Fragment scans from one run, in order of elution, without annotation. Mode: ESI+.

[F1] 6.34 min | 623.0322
269.9236 <44>, 289.9313 <74>, 290.9156 <50>, 311.9357 <43>, 331.9452 <132>, 351.9515 <77>, 353.9476 <50>, 373.9571 <45>, 391.9687 <40>, 393.9627 <224>, 395.9622 <42>, 413.9720 <134>, 415.9669 <119>, 455.9826 <179>, 457.9813 <50>, 475.9894 <210>, 477.9852 <346>, 478.9825 <49>, 540.0040 <932>, 541.0060 <88>, 558.0159 <310>, 623.0316 <1000>

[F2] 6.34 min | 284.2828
81.0380 <37>, 88.0447 <105>, 93.0405 <31>, 95.0545 <28>, 102.0642 <58>, 109.0735 <28>, 116.0808 <43>, 186.1674 <29>, 284.2819 <1000>

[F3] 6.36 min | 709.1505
225.0278 <6>, 284.9958 <7>, 299.0456 <8>, 355.0617 <7>, 356.0651 <9>, 357.0637 <15>, 381.2909 <5>, 432.0739 <5>, 559.1307 <6>, 560.1296 <8>, 692.1359 <7>, 705.5133 <5>, 707.1793 <35>, 709.1507 <1000>

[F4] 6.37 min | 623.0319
125.9657 <45>, 269.9239 <48>, 287.9358 <47>, 289.9304 <59>, 291.9282 <38>, 329.9492 <40>, 331.9446 <101>, 333.9393 <42>, 351.9528 <79>, 393.9654 <220>, 395.9593 <41>, 413.9701 <139>, 415.9677 <144>, 455.9835 <193>, 457.9785 <63>, 475.9913 <206>, 477.9852 <363>, 478.9836 <45>, 540.0042 <943>, 541.0068 <103>, 558.0147 <321>, 623.0317 <1000>

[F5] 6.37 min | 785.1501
124.0622 <10>, 184.0529 <11>, 197.9400 <17>, 211.0020 <16>, 266.8759 <12>, 299.0532 <11>, 357.0582 <15>, 360.0218 <15>, 675.1084 <15>, 676.0897 <9>, 750.1235 <10>, 768.1410 <9>, 770.1398 <14>, 782.5399 <11>, 783.1732 <12>, 785.1506 <1000>

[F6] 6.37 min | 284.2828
88.0439 <50>, 100.0472 <43>, 102.0625 <121>, 265.2326 <45>, 284.2837 <1000>

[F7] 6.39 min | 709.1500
223.0502 <5>, 228.9680 <7>, 355.0575 <6>, 356.0670 <7>, 357.0609 <11>, 358.0629 <5>, 551.3257 <8>, 691.1368 <10>, 692.1359 <8>, 693.1332 <5>, 705.5093 <10>, 706.5190 <9>, 707.1796 <24>, 707.4366 <7>, 709.1500 <1000>

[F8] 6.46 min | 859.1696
200.9329 <21>, 254.9702 <15>, 355.0592 <15>, 519.2664 <18>, 859.1697 <1000>

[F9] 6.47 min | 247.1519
120.0537 <43>, 124.0616 <1000>, 125.0652 <75>, 148.0636 <351>, 165.0938 <105>

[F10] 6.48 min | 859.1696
134.9953 <17>, 214.9515 <20>, 355.0576 <24>, 857.2007 <19>, 859.1700 <1000>

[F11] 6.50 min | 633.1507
73.0146 <6>, 223.0471 <14>, 224.0481 <9>, 225.0303 <7>, 227.0239 <5>, 266.9846 <6>, 284.9943 <10>, 285.9958 <6>, 286.9951 <10>, 299.0511 <15>, 300.0515 <9>, 301.0497 <10>, 355.0600 <17>, 356.0613 <16>, 357.0585 <26>, 358.0604 <5>, 361.0163 <8>, 631.4766 <10>, 633.1500 <1000>

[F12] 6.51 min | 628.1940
73.0143 <74>, 167.0341 <63>, 223.0470 <523>, 224.0480 <104>, 225.0279 <227>, 266.9855 <125>, 281.0388 <146>, 284.9972 <438>, 285.9980 <107>, 297.0703 <67>, 299.0501 <513>, 300.0511 <140>, 341.0099 <74>, 355.0605 <1000>, 356.0615 <314>, 357.0594 <207>, 359.0193 <235>, 360.0195 <74>, 361.0180 <60>, 371.0939 <170>, 373.0784 <63>, 429.0807 <79>

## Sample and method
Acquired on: impact HD
Study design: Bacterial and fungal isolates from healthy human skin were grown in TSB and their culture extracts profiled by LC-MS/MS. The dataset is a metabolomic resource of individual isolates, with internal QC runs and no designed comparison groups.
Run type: pooled QC
Title: Human Skin Microbiome Isolates
Tags: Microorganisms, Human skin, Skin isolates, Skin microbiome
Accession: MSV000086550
